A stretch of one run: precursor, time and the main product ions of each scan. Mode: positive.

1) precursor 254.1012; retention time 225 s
# top, > 50 %
172.095 239.077 147.046 208.146 133.112 192.925 195.108 235.070 212.975 239.151
# high, 20–50 %
172.979 107.089 223.935 194.079 195.005 97.988 197.191 152.972 175.117 198.892 95.084

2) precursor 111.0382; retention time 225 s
# top, > 50 %
97.028 99.012 88.023
# high, 20–50 %
98.031 96.007 87.003 91.028 109.036
# mid, 5–20 %
96.988 86.990 108.149 98.875
# low, ≤ 5 %
89.013

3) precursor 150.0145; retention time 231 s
# top, > 50 %
140.064
# high, 20–50 %
145.104 110.039 84.957 128.019 137.054 133.087

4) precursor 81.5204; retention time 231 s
# top, > 50 %
79.017
# high, 20–50 %
79.515 81.524 76.198

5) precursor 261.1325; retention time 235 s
# top, > 50 %
261.131 151.038
# high, 20–50 %
134.026 180.030 162.006 81.033 143.999 197.958 241.897 179.982 203.033 143.008 101.948 160.975 221.040
# mid, 5–20 %
156.979 238.026 163.014
# low, ≤ 5 %
220.249 251.115

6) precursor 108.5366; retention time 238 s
# top, > 50 %
97.028 87.004 99.013 98.014
# high, 20–50 %
95.022

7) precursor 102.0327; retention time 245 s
# top, > 50 %
79.017 88.025
# high, 20–50 %
85.026 89.024

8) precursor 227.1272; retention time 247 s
# top, > 50 %
227.125
# high, 20–50 %
204.949
# mid, 5–20 %
117.001 144.004 109.025 162.008 114.088 199.021 149.960 163.940 187.992 212.094 200.020 181.954 144.050 209.148 191.113 185.097 201.051 186.007 166.958 116.945 222.979 115.984 180.026 166.994
# low, ≤ 5 %
209.125

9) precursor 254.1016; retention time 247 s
# top, > 50 %
254.104
# high, 20–50 %
174.103 221.130 172.098 233.931 226.134 239.151
# mid, 5–20 %
87.042 214.001 131.069 155.055 214.042 196.973 207.115 234.933 237.132 173.091 231.000 179.037 177.027 232.025 125.031 173.002 225.954
# low, ≤ 5 %
225.868 226.792 214.953 224.993

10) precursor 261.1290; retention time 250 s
# top, > 50 %
147.052 212.978 186.104 230.157 201.039 204.027 143.997 238.032 197.003 163.002 83.021 140.992 244.126 116.003 203.028
# high, 20–50 %
202.013 160.980 105.031
# mid, 5–20 %
188.054 197.765 201.095 229.867

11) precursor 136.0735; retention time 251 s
# top, > 50 %
136.074
# high, 20–50 %
133.527 124.052 133.061
# mid, 5–20 %
132.580

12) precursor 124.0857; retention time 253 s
# top, > 50 %
124.088
# high, 20–50 %
113.035 111.040
# mid, 5–20 %
100.030

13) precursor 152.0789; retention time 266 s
# top, > 50 %
130.063 112.012 108.039 129.058

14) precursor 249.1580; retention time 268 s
# top, > 50 %
136.075
# high, 20–50 %
214.920 149.055 131.071 144.993 183.213 196.992 212.986 225.001 137.077
# mid, 5–20 %
206.928
# low, ≤ 5 %
96.024 107.082

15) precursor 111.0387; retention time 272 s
# top, > 50 %
100.012 99.013 88.026 97.026
# high, 20–50 %
87.002 111.035
# mid, 5–20 %
79.108

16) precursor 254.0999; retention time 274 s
# top, > 50 %
172.097 254.102
# high, 20–50 %
109.100 194.089 239.154 220.125 214.117 249.002 212.004 219.114 211.020 82.069 196.113 87.043 208.978 176.032
# mid, 5–20 %
229.991 193.005 252.149 232.124 215.965 223.937 121.105 213.236
# low, ≤ 5 %
95.890 246.926

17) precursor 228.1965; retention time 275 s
# top, > 50 %
228.194 193.163 204.095 111.079 205.008 107.086 114.091 211.171 129.087
# high, 20–50 %
108.043 187.125 95.084 175.147 176.148 140.999 133.096 194.158 201.011 137.061 95.101 209.133

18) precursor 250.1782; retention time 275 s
# top, > 50 %
136.074
# high, 20–50 %
138.101 172.094 116.865 179.061 137.075 150.933 154.083 246.127 158.995 149.060
# mid, 5–20 %
237.008
# low, ≤ 5 %
127.877

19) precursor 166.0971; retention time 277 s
# top, > 50 %
166.101
# high, 20–50 %
143.998 125.984 133.043 154.038
# mid, 5–20 %
141.988 163.075 82.943 82.067 125.067 138.127 155.146 84.956 124.966 126.006 159.990 162.005 124.088 142.052 124.061
# low, ≤ 5 %
131.092

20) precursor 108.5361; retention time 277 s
# top, > 50 %
96.009 98.034 88.022

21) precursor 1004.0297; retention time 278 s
# top, > 50 %
943.986
# high, 20–50 %
944.962 830.396 224.072 235.066 944.156 490.666 872.024 245.102 382.011 397.074 441.196 865.513 488.761
# mid, 5–20 %
760.057 762.745 298.189 396.714 711.680 943.179 692.777 528.855 886.183 722.808 894.935 870.774 722.899 778.690 848.779 931.674 406.716 629.018 681.374 700.691 800.708 747.616

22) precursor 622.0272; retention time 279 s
# top, > 50 %
622.029
# high, 20–50 %
477.989 321.813 469.169 321.960 309.955 404.006 591.461 357.888 415.982 468.764 620.234 397.082 513.140 455.112 516.790
# mid, 5–20 %
449.046 239.916 269.936 434.881 379.036 385.797 288.883 373.983 521.261 463.716 594.778 336.271 194.874 486.860 494.068 289.943 498.026 539.996 604.760 87.047

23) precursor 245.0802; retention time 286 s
# top, > 50 %
245.078
# high, 20–50 %
186.115 226.189 206.031 129.976 205.019 157.073 141.985 224.033 202.938 177.018 227.186 169.086 212.146 83.084 222.005 152.068 181.986 172.101
# mid, 5–20 %
202.069 200.205 184.081 206.139 143.992 187.166

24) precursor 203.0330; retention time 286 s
# top, > 50 %
143.995 186.110 163.073 114.971
# high, 20–50 %
142.980 180.021 145.931 101.984 177.977 86.059 162.011 175.040 181.020 178.960 144.993 190.200 162.890 197.014 166.939
# mid, 5–20 %
162.094 189.135 136.027

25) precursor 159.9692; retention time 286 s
# top, > 50 %
148.067 139.058 145.060 101.954
# high, 20–50 %
142.090 159.970 127.067
# mid, 5–20 %
143.990

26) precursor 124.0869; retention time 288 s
# top, > 50 %
124.088
# low, ≤ 5 %
100.030

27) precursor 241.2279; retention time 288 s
# top, > 50 %
241.230
# high, 20–50 %
98.004 138.134 145.998 192.050 152.009 157.936 223.144 177.982 197.004 143.999
# mid, 5–20 %
171.124 176.931 162.119 164.944

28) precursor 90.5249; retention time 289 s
# top, > 50 %
88.023
# high, 20–50 %
79.019 87.000
# mid, 5–20 %
80.511 85.519 79.341 82.457
# low, ≤ 5 %
88.522

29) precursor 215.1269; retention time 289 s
# top, > 50 %
215.126 105.053 202.124
# high, 20–50 %
126.972 195.026 105.082 172.952 83.093 84.958 86.066 167.029 197.941 197.086 195.971 162.096 124.074 169.114 203.085 170.088 203.987
# mid, 5–20 %
186.080
# low, ≤ 5 %
194.086

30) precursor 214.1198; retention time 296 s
# top, > 50 %
185.027 193.006 133.974 84.958 181.006 131.117 186.016 111.038 161.132 198.040
# high, 20–50 %
190.986 114.084 171.992 125.982
# mid, 5–20 %
171.114 171.159 187.235

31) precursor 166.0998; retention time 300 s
# top, > 50 %
166.097 84.959 142.995
# high, 20–50 %
124.086 125.985 125.073 149.973 143.995 147.026 138.127 126.973 153.002

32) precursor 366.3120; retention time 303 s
# top, > 50 %
366.314 172.101 212.094 186.118
# high, 20–50 %
285.087 320.260 107.967 306.949 293.954 306.277 229.075 303.233 323.960 337.018 289.245 254.092 338.301 215.089 214.920 306.882 364.314 293.824 321.264 156.143 235.057 294.286 309.067 364.284 349.282 304.241
# mid, 5–20 %
302.257 220.078 336.920
# low, ≤ 5 %
102.882 251.298

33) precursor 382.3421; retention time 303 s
# top, > 50 %
382.343 142.123
# high, 20–50 %
266.245 251.118 258.877 280.937 292.963 349.291 376.864 279.901 209.096 273.956 347.301 184.168 280.960 328.993 240.049 322.313 310.312 320.260 247.123 305.307 295.179 287.277 236.079 322.920 313.212 360.243
# mid, 5–20 %
296.749 348.287 320.299 269.962 296.920
# low, ≤ 5 %
309.294 370.339

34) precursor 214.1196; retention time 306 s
# top, > 50 %
202.047 198.106 144.002 214.123 149.945 169.107 196.142 169.156 172.958 212.010 199.096 127.976
# high, 20–50 %
170.971 108.087 157.014 166.983
# mid, 5–20 %
206.257

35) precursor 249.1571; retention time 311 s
# top, > 50 %
136.071 172.098 137.077 204.030 184.017 190.129 136.011
# high, 20–50 %
225.034
# mid, 5–20 %
89.929

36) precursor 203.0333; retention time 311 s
# top, > 50 %
101.950 162.010 130.063 83.023
# high, 20–50 %
156.972 171.005 130.006 161.970 170.049 163.000 177.982 161.952 144.114 197.003 143.999
# low, ≤ 5 %
180.017

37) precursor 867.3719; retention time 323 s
# top, > 50 %
453.170 455.172
# high, 20–50 %
623.274 456.186 808.985 546.945 439.071 352.844 602.962 713.300 456.254 212.088 438.209 516.186 765.918 306.949 770.144 519.982 607.957 454.173 691.319 862.780 457.746 695.083 424.869 613.967 657.126 640.848 691.162
# mid, 5–20 %
372.903 453.676 453.799 632.745 708.974 780.197 825.216

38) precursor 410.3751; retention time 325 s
# top, > 50 %
410.378
# high, 20–50 %
376.324
# mid, 5–20 %
338.348 350.345 377.331 348.333 349.329
# low, ≤ 5 %
266.249 339.348 247.249 367.370 133.104 363.242 126.034 239.218 393.358 175.156 354.048 393.343 170.153 315.301 167.127 293.171 139.127 335.324 365.132 339.949 151.146 154.123 368.371 393.253 258.027 278.875 320.250 174.092 197.126

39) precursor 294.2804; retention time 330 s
# top, > 50 %
212.028 136.079 294.284 264.943 234.175 219.121 250.039 226.122 266.918 170.997 233.105 179.109 268.978 272.025 253.959 203.991
# high, 20–50 %
250.134 208.985 234.150 252.024 278.965
# mid, 5–20 %
126.921 137.180 216.802

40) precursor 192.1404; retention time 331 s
# top, > 50 %
119.050 192.141
# high, 20–50 %
151.932 167.984 151.951 110.068 168.979 163.031 150.939 100.075 182.092 169.956
# mid, 5–20 %
164.124 129.982 144.958 137.090 174.153 164.170 141.979 127.887

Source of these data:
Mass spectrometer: maXis
Run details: method: C18 reversed-phase, positive mode, maXis; run type: blank
Study: Skin of the Hadza - C18-LC-MS/MS Positive Polarity
Keywords: food, honey, plants, environment
